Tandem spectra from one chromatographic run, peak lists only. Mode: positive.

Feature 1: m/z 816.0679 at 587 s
117.093(4.1) 175.133(2.9) 186.127(2.6) 233.180(2.3) 337.108(3.4)
389.253(2.9) 447.295(5.3) 505.338(4.5) 563.379(4.7) 621.419(5.4)
679.475(3.3) 737.507(2.7) 814.561(4.2) 816.068(100.0)

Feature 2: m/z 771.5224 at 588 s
87.046(4.6) 99.080(3.3) 117.090(6.6) 157.124(4.8) 337.109(9.9)
359.209(3.5) 365.143(3.4) 389.252(3.7) 447.292(9.1) 475.286(4.0)
505.338(8.8) 621.415(3.4) 737.511(4.6) 771.523(100.0)

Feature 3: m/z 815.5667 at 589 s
117.092(4.1) 175.135(2.6) 186.125(3.9) 331.215(1.7) 337.107(2.0)
389.252(3.7) 447.295(5.0) 505.336(4.1) 563.379(4.2) 621.422(3.5)
679.464(3.3) 737.506(3.5) 795.552(2.3) 815.569(100.0)

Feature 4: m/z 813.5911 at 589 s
99.081(31.6) 117.092(100.0) 157.123(45.0) 175.135(69.0) 186.125(41.7)
233.176(42.6) 389.254(67.1) 447.295(80.6) 505.340(92.7) 563.380(54.3)
564.385(31.1) 621.421(82.9) 679.460(69.0) 737.507(47.1)

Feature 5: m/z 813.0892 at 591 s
117.091(77.1) 157.104(35.2) 175.134(52.4) 186.125(71.5) 233.176(43.8)
331.213(35.8) 389.253(74.2) 447.296(100.0) 505.338(88.1) 563.380(77.8)
621.422(78.5) 679.467(58.7) 737.504(38.8) 795.550(39.3)

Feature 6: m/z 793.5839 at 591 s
87.044(34.3) 99.081(30.2) 108.087(100.0) 115.075(36.4) 117.092(98.9)
118.095(13.0) 137.107(37.2) 157.123(36.9) 166.129(22.7) 175.134(88.9)
233.177(50.5) 291.218(16.8) 309.228(14.4) 425.310(12.3)

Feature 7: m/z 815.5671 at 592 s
117.091(4.4) 157.104(2.1) 175.134(3.0) 186.126(2.2) 233.176(2.2)
389.255(4.1) 447.295(4.5) 505.336(3.6) 563.381(3.8) 621.423(4.3)
679.460(3.8) 737.504(2.1) 795.550(1.9) 815.568(100.0)

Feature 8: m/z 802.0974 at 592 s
99.081(33.8) 115.076(41.5) 117.091(100.0) 157.105(33.7) 157.123(35.7)
175.134(62.3) 233.177(39.6) 389.253(59.3) 447.296(74.8) 505.338(67.1)
563.378(60.8) 621.424(52.8) 679.465(57.7) 737.507(38.5)

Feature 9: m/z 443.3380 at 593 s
179.070(5.5) 259.037(8.6) 315.104(7.5) 333.110(4.5) 345.182(3.6)
389.177(6.8) 441.333(5.3) 443.337(100.0)

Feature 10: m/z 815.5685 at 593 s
117.091(3.7) 157.105(1.8) 175.134(3.1) 186.125(3.5) 233.176(2.1)
389.254(3.1) 447.295(4.6) 505.338(4.0) 506.342(1.8) 563.381(4.2)
621.420(4.2) 679.466(3.3) 737.506(2.7) 815.567(100.0)

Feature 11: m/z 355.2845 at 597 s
354.413(12.6) 355.284(100.0)

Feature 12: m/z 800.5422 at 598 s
87.043(7.0) 115.075(9.3) 117.092(19.1) 157.122(11.6) 175.134(17.6)
233.177(6.8) 389.253(10.2) 447.301(8.1) 505.336(14.2) 563.378(9.2)
621.419(11.3) 679.467(8.9) 737.503(7.5) 800.545(100.0)

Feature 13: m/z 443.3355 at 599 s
177.030(4.6) 179.070(10.3) 259.033(4.5) 315.101(9.4) 389.171(9.9)
441.333(4.9) 443.338(100.0)

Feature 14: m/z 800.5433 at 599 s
87.045(11.9) 175.136(23.4) 186.126(7.3) 337.110(7.3) 389.251(7.7)
438.295(6.8) 447.286(10.1) 505.343(16.6) 621.417(8.0) 679.469(12.8)
737.507(10.6) 745.189(10.0) 795.542(6.8) 800.548(100.0)

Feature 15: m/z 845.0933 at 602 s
117.091(3.1) 157.124(2.3) 175.134(2.1) 389.252(4.1) 447.297(6.0)
505.338(4.2) 563.381(3.8) 621.421(4.6) 622.426(2.8) 679.463(2.7)
737.507(3.1) 795.544(2.7) 843.581(9.8) 845.091(100.0)

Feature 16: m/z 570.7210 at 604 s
154.057(3.7) 155.079(4.9) 174.073(8.2) 203.092(3.7) 209.034(4.3)
233.116(3.8) 247.048(4.4) 249.061(6.5) 307.104(4.9) 389.252(4.4)
447.296(4.1) 481.235(3.8) 563.386(5.2) 570.723(100.0)

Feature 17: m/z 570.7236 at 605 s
174.073(6.8) 175.072(4.3) 203.095(7.2) 204.093(3.5) 209.032(3.7)
232.112(5.2) 247.054(5.1) 249.064(5.1) 307.105(3.9) 389.254(6.1)
423.200(3.0) 447.294(3.6) 563.378(4.4) 570.721(100.0)

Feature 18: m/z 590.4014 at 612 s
155.081(3.0) 174.073(4.0) 204.093(3.9) 249.067(3.4) 314.198(2.9)
337.108(4.2) 389.254(3.9) 447.296(10.0) 467.310(3.0) 563.385(6.5)
590.403(100.0)

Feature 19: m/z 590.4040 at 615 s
117.092(3.2) 174.072(2.4) 175.071(2.4) 203.096(2.1) 204.093(2.7)
232.117(3.2) 249.065(3.8) 261.133(2.0) 307.106(2.3) 389.254(4.0)
447.298(4.9) 505.336(3.6) 563.378(4.8) 590.404(100.0)

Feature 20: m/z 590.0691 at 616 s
174.072(6.6) 175.070(2.0) 175.133(2.1) 203.094(3.9) 209.033(1.8)
232.118(3.3) 249.064(4.3) 262.135(2.1) 307.103(2.1) 389.253(4.4)
447.296(5.7) 505.336(3.0) 563.378(3.5) 590.070(100.0)

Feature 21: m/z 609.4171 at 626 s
117.089(2.8) 174.071(3.1) 247.046(2.6) 331.210(3.2) 351.225(1.9)
380.256(2.0) 389.253(5.1) 409.267(2.4) 438.291(2.0) 447.294(5.9)
467.821(1.9) 505.333(4.7) 563.381(2.7) 609.417(100.0)

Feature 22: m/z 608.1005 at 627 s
99.083(37.5) 117.092(65.4) 155.081(38.2) 157.121(39.4) 174.073(40.7)
203.095(97.0) 249.062(41.0) 371.241(39.1) 389.253(100.0) 409.274(37.3)
438.290(48.5) 447.294(40.5) 505.338(67.5) 563.371(39.4)

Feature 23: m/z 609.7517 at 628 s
117.092(2.6) 174.072(5.6) 175.133(2.3) 203.096(2.4) 232.114(2.3)
249.063(2.9) 380.245(2.4) 389.252(4.0) 409.267(2.4) 447.293(4.6)
505.337(4.4) 563.380(3.8) 564.382(2.4) 609.751(100.0)

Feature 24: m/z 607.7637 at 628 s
117.089(31.3) 174.075(53.2) 203.093(50.5) 232.117(45.7) 331.210(33.6)
371.239(38.1) 389.253(92.4) 409.271(53.5) 438.292(49.5) 445.275(32.2)
447.297(100.0) 467.310(49.1) 505.335(58.1) 563.377(69.7)

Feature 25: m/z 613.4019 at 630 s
174.072(8.6) 203.093(5.4) 209.032(8.6) 249.065(5.8) 307.105(6.5)
365.148(7.9) 389.250(5.8) 505.337(7.0) 563.377(10.0) 609.752(52.0)
610.086(100.0) 610.419(60.5) 610.753(21.1) 611.087(9.8)

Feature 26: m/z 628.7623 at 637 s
115.074(3.7) 174.073(6.8) 175.133(4.6) 232.113(4.2) 233.178(3.6)
249.064(3.6) 380.254(3.7) 389.257(3.8) 447.295(8.0) 467.311(5.2)
505.340(4.3) 563.376(6.5) 621.435(5.5) 628.764(100.0)

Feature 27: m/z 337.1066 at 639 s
335.184(12.4) 337.107(100.0)

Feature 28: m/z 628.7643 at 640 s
117.091(4.7) 174.072(3.5) 232.115(3.2) 313.202(3.4) 331.208(3.1)
380.247(2.9) 389.252(6.5) 409.269(3.1) 438.287(4.5) 447.299(5.5)
505.340(5.9) 563.383(4.2) 621.420(5.5) 628.763(100.0)

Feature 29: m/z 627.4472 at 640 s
115.076(12.1) 117.092(13.5) 174.073(11.8) 175.134(12.2) 232.114(12.2)
389.255(19.0) 438.287(13.9) 447.298(18.8) 467.313(14.5) 505.338(11.7)
563.377(15.4) 621.419(14.4) 624.036(100.0) 625.038(19.4)

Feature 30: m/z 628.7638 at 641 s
117.091(4.3) 174.073(3.2) 203.094(2.9) 261.135(3.0) 313.201(4.1)
380.250(4.2) 389.252(6.8) 409.269(4.8) 438.290(2.8) 447.294(7.1)
505.337(6.1) 563.377(6.2) 621.419(6.6) 628.763(100.0)

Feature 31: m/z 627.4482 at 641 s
186.125(12.7) 203.094(11.9) 232.116(13.4) 380.251(15.4) 389.254(24.9)
409.266(18.6) 438.289(17.4) 447.294(31.7) 467.814(10.9) 505.335(27.5)
563.380(23.9) 621.422(22.5) 624.037(100.0) 625.038(14.5)

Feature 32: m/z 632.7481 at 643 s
174.073(8.3) 209.032(5.6) 232.116(5.1) 249.063(7.8) 365.146(5.0)
505.336(5.5) 563.379(5.2) 621.421(6.6) 628.763(5.3) 629.099(58.1)
629.432(100.0) 629.768(54.1) 630.102(16.9) 630.436(5.5)

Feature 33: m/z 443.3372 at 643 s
179.069(7.8) 259.035(7.8) 315.099(6.5) 333.105(3.3) 389.173(11.7)
441.329(5.2) 443.337(100.0)

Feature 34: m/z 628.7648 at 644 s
117.091(4.8) 174.071(3.2) 203.094(2.7) 380.248(4.0) 389.253(6.1)
409.271(4.4) 438.289(3.1) 447.292(8.6) 467.312(3.6) 496.334(3.0)
505.335(7.3) 563.378(5.3) 621.421(6.0) 628.764(100.0)

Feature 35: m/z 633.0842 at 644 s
174.073(20.4) 203.093(12.7) 249.062(13.9) 307.105(12.9) 365.148(11.0)
447.296(10.8) 505.337(9.6) 539.275(10.1) 621.421(17.6) 629.097(17.2)
629.433(99.7) 629.767(100.0) 630.099(51.2) 630.436(15.1)

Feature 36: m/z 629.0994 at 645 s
117.093(4.8) 203.093(3.0) 380.247(3.0) 389.252(6.3) 409.270(4.6)
438.287(3.6) 447.296(9.2) 467.311(5.0) 496.334(3.1) 505.336(6.6)
563.378(6.3) 621.420(6.8) 622.427(2.8) 629.099(100.0)

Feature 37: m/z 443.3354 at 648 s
179.069(6.6) 259.035(4.9) 277.048(4.5) 315.099(10.7) 333.105(7.6)
389.172(11.8) 390.175(2.9) 441.324(4.8) 443.336(100.0)

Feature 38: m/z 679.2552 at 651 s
337.106(47.5) 338.111(7.3) 339.108(1.8) 365.137(100.0) 366.142(23.9)
367.143(5.3) 677.480(1.5)

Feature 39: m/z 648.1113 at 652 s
203.093(5.0) 337.106(54.3) 338.112(8.6) 380.247(4.5) 389.253(7.3)
438.290(6.3) 445.277(4.4) 447.291(9.0) 467.306(4.3) 496.328(5.2)
505.335(6.7) 563.377(5.3) 621.421(5.1) 648.111(100.0)

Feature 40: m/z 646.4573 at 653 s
117.091(41.8) 175.135(40.6) 186.124(30.2) 337.106(100.0) 380.248(38.5)
389.252(47.3) 409.267(38.2) 438.291(63.4) 447.295(66.7) 467.315(39.5)
496.332(30.7) 505.334(65.0) 563.376(43.1) 621.420(57.7)

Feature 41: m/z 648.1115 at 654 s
117.091(6.0) 175.134(4.6) 337.107(25.3) 380.250(4.5) 389.255(6.7)
409.271(4.4) 438.293(5.2) 447.295(8.4) 467.314(3.8) 505.339(6.7)
525.353(3.5) 563.381(5.3) 621.421(7.2) 648.112(100.0)

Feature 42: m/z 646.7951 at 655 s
115.075(41.4) 117.091(32.9) 186.125(37.0) 337.104(100.0) 380.248(36.7)
389.252(55.2) 409.268(44.4) 438.291(50.1) 438.792(33.1) 447.297(75.0)
467.313(47.9) 505.335(40.4) 563.382(57.8) 621.420(59.3)

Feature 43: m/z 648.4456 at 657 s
117.092(4.3) 203.095(3.0) 313.199(3.4) 337.106(14.1) 389.254(6.0)
409.268(4.1) 438.292(5.0) 447.296(7.0) 467.311(3.7) 496.334(3.9)
505.338(5.9) 563.378(5.1) 621.421(6.2) 648.447(100.0)

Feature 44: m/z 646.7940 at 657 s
117.091(50.1) 175.133(46.2) 331.212(44.2) 337.106(76.8) 380.249(52.1)
389.251(62.7) 409.269(59.3) 438.289(64.0) 447.293(100.0) 467.312(34.7)
496.334(39.1) 505.336(75.6) 563.379(66.5) 621.419(79.0)

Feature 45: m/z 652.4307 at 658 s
174.074(14.5) 203.093(9.8) 232.115(10.1) 249.065(11.4) 307.105(9.6)
337.106(93.3) 338.109(18.8) 505.335(11.7) 621.425(11.8) 648.444(14.1)
648.782(91.3) 649.115(100.0) 649.450(52.9) 649.781(13.1)

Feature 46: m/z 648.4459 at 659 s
117.092(4.4) 175.135(3.2) 337.107(11.4) 380.248(3.3) 389.253(5.9)
409.271(4.5) 438.292(5.1) 447.295(7.0) 467.311(4.3) 496.336(3.8)
505.336(6.5) 563.378(5.8) 621.420(6.8) 648.446(100.0)

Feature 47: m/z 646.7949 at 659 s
117.091(51.5) 175.134(55.9) 337.107(77.4) 380.248(51.2) 389.254(86.0)
409.273(61.6) 438.289(45.5) 438.793(43.8) 447.294(100.0) 467.310(48.7)
496.331(48.6) 505.337(76.5) 563.378(73.3) 621.421(84.2)

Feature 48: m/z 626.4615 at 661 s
117.091(2.2) 394.976(2.0) 456.997(1.2) 475.983(1.3) 476.995(1.5)
477.994(2.2) 478.993(2.3) 540.008(2.5) 541.010(10.1) 542.016(1.7)
559.018(2.1) 622.031(3.3) 623.034(100.0) 624.035(25.4)

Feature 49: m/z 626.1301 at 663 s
117.090(1.1) 394.974(1.6) 413.980(1.2) 416.973(1.4) 477.000(2.1)
477.992(2.7) 478.987(2.4) 540.010(3.2) 541.010(8.5) 558.014(1.3)
559.023(3.0) 622.033(12.0) 623.034(100.0) 624.037(20.7)

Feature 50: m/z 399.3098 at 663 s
115.963(10.5) 116.971(3.4) 117.961(2.7) 126.967(2.3) 133.974(3.2)
149.986(2.7) 396.421(2.1) 397.294(2.6) 399.310(100.0)

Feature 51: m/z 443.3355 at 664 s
179.068(8.7) 197.079(3.3) 259.036(8.7) 287.105(3.5) 315.098(12.6)
333.107(6.1) 343.174(3.4) 389.166(8.3) 441.324(4.2) 443.336(100.0)

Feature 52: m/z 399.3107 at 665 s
115.964(11.6) 116.971(4.4) 133.974(4.1) 379.314(2.3) 396.422(3.1)
397.290(2.9) 399.311(100.0)

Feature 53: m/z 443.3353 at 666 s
105.035(3.3) 159.019(3.0) 179.066(3.7) 180.080(3.2) 259.032(7.5)
287.096(4.1) 315.099(10.7) 333.114(6.9) 343.166(3.4) 389.174(7.3)
443.335(100.0)

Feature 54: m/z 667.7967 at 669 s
117.090(5.0) 313.201(4.8) 380.250(4.4) 389.253(6.8) 409.271(7.3)
438.292(8.4) 447.292(8.5) 467.312(5.3) 496.333(4.9) 505.337(6.2)
525.358(5.3) 563.377(10.4) 621.419(8.1) 667.793(100.0)

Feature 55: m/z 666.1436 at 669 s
117.090(45.3) 175.134(55.7) 313.204(34.1) 380.249(50.8) 389.255(71.7)
409.267(66.9) 438.287(54.8) 447.296(100.0) 467.308(63.0) 467.812(35.0)
505.336(64.2) 525.354(40.2) 563.376(84.1) 621.418(76.3)

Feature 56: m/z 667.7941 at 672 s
117.092(5.7) 175.134(4.3) 371.243(3.9) 380.248(5.8) 389.254(7.6)
409.270(5.9) 438.289(6.8) 438.791(4.0) 447.297(8.8) 467.310(5.1)
505.336(6.8) 563.379(6.7) 621.422(7.6) 667.793(100.0)

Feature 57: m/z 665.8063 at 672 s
117.091(58.9) 186.125(53.5) 233.177(44.5) 313.201(42.4) 380.249(44.1)
389.254(74.9) 409.270(60.5) 438.290(68.1) 447.296(100.0) 467.310(74.6)
496.332(46.9) 505.337(94.1) 563.376(55.7) 621.421(68.1)

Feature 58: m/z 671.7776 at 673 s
174.074(4.5) 232.115(5.9) 249.065(6.5) 307.107(5.1) 505.331(4.5)
539.271(4.8) 621.416(6.4) 655.357(4.9) 667.793(14.2) 668.127(100.0)
668.463(73.4) 668.797(35.7) 669.138(6.2) 669.473(4.5)

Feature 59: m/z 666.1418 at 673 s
117.091(63.7) 175.133(58.4) 186.125(41.5) 380.247(61.4) 389.252(76.5)
409.269(65.7) 438.290(74.3) 447.295(100.0) 467.311(54.0) 496.331(63.0)
496.835(44.3) 505.334(73.4) 563.379(68.1) 621.419(66.0)

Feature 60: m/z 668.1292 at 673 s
117.091(8.1) 380.248(7.6) 389.251(11.6) 409.270(8.9) 409.769(5.5)
438.291(7.7) 447.295(11.8) 467.310(8.3) 496.334(7.2) 496.834(5.3)
505.337(12.2) 563.378(7.3) 621.422(9.4) 668.127(100.0)

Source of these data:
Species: Homo sapiens
Acquired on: maXis
Preparation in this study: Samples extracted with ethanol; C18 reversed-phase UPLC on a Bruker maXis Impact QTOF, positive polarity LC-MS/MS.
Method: C18 RP-UPLC maXis Impact positive mode
Clinical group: healthy late preterm infant
Material: oral cavity swab
Repository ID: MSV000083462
